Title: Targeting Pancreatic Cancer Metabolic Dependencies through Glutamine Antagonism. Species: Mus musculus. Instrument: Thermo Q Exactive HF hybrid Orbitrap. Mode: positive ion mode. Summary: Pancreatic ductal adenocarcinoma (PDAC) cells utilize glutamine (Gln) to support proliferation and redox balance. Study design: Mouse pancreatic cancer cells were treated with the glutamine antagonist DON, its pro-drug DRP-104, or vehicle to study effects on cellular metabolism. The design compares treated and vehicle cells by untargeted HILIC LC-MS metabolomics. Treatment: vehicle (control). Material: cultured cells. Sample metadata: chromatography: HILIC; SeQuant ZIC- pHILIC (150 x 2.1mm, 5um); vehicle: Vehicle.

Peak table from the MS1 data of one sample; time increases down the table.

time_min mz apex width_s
5.32 141.147 6.8e4 31
5.32 121.911 6.6e4 7
5.32 244.190 4.0e4 106
5.32 377.144 3.6e4 24
5.34 121.886 7.8e4 15
5.34 124.039 7.4e4 29
5.34 78.010 7.2e4 10
5.34 78.033 7.1e4 15
5.37 150.034 3.6e4 29
5.39 121.888 7.7e4 8
5.39 121.911 5.7e4 20
5.41 88.076 8.9e4 9
5.41 705.589 5.6e4 74
5.44 116.071 1.1e5 30
5.44 121.887 7.5e4 13
5.44 183.102 7.4e4 37
5.44 78.010 7.4e4 16
5.44 78.033 7.2e4 7
5.44 158.154 6.1e4 69
5.46 78.022 5.2e4 13
5.46 173.165 3.8e4 9
5.48 78.034 6.8e4 7
5.50 232.154 7.6e4 32
5.50 228.123 4.0e4 105
5.55 152.082 5.8e4 21
5.57 189.123 1.2e5 33
5.57 212.040 1.1e5 8
5.57 121.889 4.3e4 8
5.59 78.011 6.7e4 8
5.59 78.045 3.5e4 14
5.61 113.035 1.9e5 14
5.61 279.158 3.7e4 133
5.63 269.160 7.7e4 36
5.66 121.909 8.2e4 9
5.66 156.102 7.2e4 31
5.66 194.048 4.4e4 22
5.66 211.984 3.8e4 13
5.66 237.087 3.6e4 22
5.66 282.190 3.4e4 31
5.68 284.330 6.7e4 106
5.68 487.640 4.8e4 23
5.70 212.150 1.4e5 14
5.70 78.009 7.4e4 6
5.70 78.033 7.2e4 18
5.70 121.886 6.8e4 20
5.70 78.021 5.0e4 6
5.70 128.107 3.8e4 18
5.72 121.907 8.7e4 12
5.72 749.622 7.1e4 132
5.74 198.055 4.7e4 24
5.76 213.095 1.8e5 34
5.79 121.905 8.7e4 5
5.79 121.930 7.6e4 22
5.79 121.883 7.4e4 8
5.81 78.031 5.4e4 8
5.83 128.107 3.5e4 30
5.85 121.932 6.7e4 8
5.85 256.299 3.7e4 126
5.85 128.071 3.5e4 81
5.87 78.011 6.6e4 8
5.87 763.600 5.1e4 12
5.87 212.827 3.4e4 36
5.89 78.010 6.2e4 9
5.89 479.190 5.4e4 20
5.91 212.038 1.5e5 22
5.91 121.930 7.5e4 8
5.91 219.134 5.8e4 36
5.94 78.010 7.6e4 22
5.94 148.042 6.3e4 17
5.94 78.032 5.7e4 9
5.94 78.021 5.7e4 9
5.94 191.048 5.0e4 25
5.94 238.107 4.2e4 25
5.96 212.152 1.4e5 16
5.96 212.040 1.2e5 23
5.96 121.908 8.6e4 24
6.00 78.022 6.8e4 15
6.03 121.909 1.0e5 5
6.03 78.021 6.2e4 9
6.05 121.931 8.3e4 9
6.05 78.010 7.6e4 9
6.05 78.033 6.1e4 20
6.07 213.095 1.9e5 11
6.07 180.044 6.5e4 29
6.10 212.038 1.6e5 26
6.10 121.886 8.7e4 9
6.10 176.037 6.2e4 25
6.12 88.076 1.0e5 40
6.12 78.033 7.8e4 7
6.14 247.111 5.7e4 21
6.16 242.099 9.0e4 24
6.16 119.035 8.5e4 18
6.16 136.034 6.6e4 8
6.16 78.023 6.0e4 6
6.16 132.102 4.6e4 19
6.18 171.149 2.4e5 50
6.18 347.149 1.2e5 18
6.18 121.910 1.0e5 8
6.18 202.107 9.4e4 21
6.18 121.888 8.1e4 6
6.18 78.011 7.3e4 5
6.18 487.643 5.8e4 14
6.18 239.175 5.5e4 38
6.18 115.123 3.7e4 21
6.18 78.000 3.6e4 9
6.18 183.076 3.6e4 24
6.21 78.033 8.8e4 10
6.21 88.076 8.7e4 8
6.21 302.917 5.9e4 83
6.21 190.107 4.8e4 49
6.23 78.010 8.6e4 10
6.23 303.924 7.7e4 55
6.23 224.953 4.0e4 19
6.23 276.126 3.6e4 30
6.23 78.045 3.6e4 12
6.25 121.908 1.1e5 20
6.25 121.931 8.8e4 14
6.25 158.117 6.2e4 16
6.25 184.097 4.3e4 22
6.25 305.923 4.1e4 26
6.27 78.021 6.5e4 22
6.27 152.057 4.4e4 21
6.29 204.123 1.9e5 26
6.29 121.887 8.3e4 14
6.29 312.191 3.9e4 47
6.31 88.076 9.0e4 29
6.31 487.634 5.1e4 10
6.31 212.827 4.7e4 58
6.31 253.117 4.0e4 19
6.31 190.050 3.7e4 25
6.34 215.139 1.8e5 35
6.34 158.118 5.8e4 20
6.34 182.056 5.8e4 14
6.36 218.138 1.4e5 21
6.36 211.141 1.1e5 26
6.36 78.009 7.2e4 9
6.36 412.170 6.5e4 24
6.38 128.953 4.6e4 17
6.38 138.055 4.1e4 24
6.40 78.033 8.1e4 12
6.40 121.910 7.9e4 7
6.40 78.010 7.5e4 9
6.40 212.034 3.5e4 20
6.42 617.359 2.0e5 33
6.42 166.072 1.9e5 20
6.42 78.035 5.6e4 7
6.44 212.150 1.7e5 15
6.44 255.144 8.5e4 32
6.44 259.982 6.3e4 16
6.47 74.061 9.6e4 11
6.47 78.009 6.0e4 7
6.47 78.020 5.7e4 7
6.47 212.206 4.7e4 32
6.47 447.159 3.5e4 28
6.49 132.065 1.6e5 38
6.49 189.123 8.0e4 28
6.49 78.032 6.7e4 8
6.49 126.128 5.7e4 16
6.51 212.151 1.6e5 4
6.51 238.074 4.5e4 20
6.51 280.133 3.9e4 28
6.56 192.086 1.1e5 19
6.56 100.040 4.0e4 39
6.58 241.154 1.5e5 32
6.58 215.048 4.4e4 22
6.63 78.032 8.2e4 10
6.63 174.076 5.5e4 26
6.63 77.996 4.0e4 31
6.63 212.126 3.7e4 31
6.66 121.908 1.4e5 8
6.66 78.010 1.0e5 15
6.66 78.021 7.0e4 13
6.66 740.554 4.2e4 46
6.66 176.092 4.2e4 15
6.68 78.033 8.7e4 11
6.68 289.040 5.3e4 24
6.68 213.041 4.9e4 23
6.71 212.151 2.3e5 22
6.71 78.022 8.2e4 11
6.71 166.124 7.7e4 10
6.71 212.206 6.1e4 42
6.71 158.081 5.8e4 21
6.71 78.021 4.8e4 11
6.73 478.145 1.0e5 19
6.73 245.076 1.0e5 18
6.73 267.058 8.9e4 15
6.73 120.105 8.5e4 17
6.73 176.155 8.0e4 10
6.73 251.054 5.6e4 18
6.73 190.107 5.1e4 47
6.73 78.042 5.1e4 14
6.73 208.064 4.2e4 18
6.73 215.102 3.9e4 49
6.75 160.097 4.1e4 95
6.75 305.659 3.5e4 15
6.78 91.055 1.3e5 18
6.78 190.086 9.9e4 17
6.78 211.982 6.1e4 27
6.78 128.107 5.0e4 12
6.81 149.060 2.5e5 13
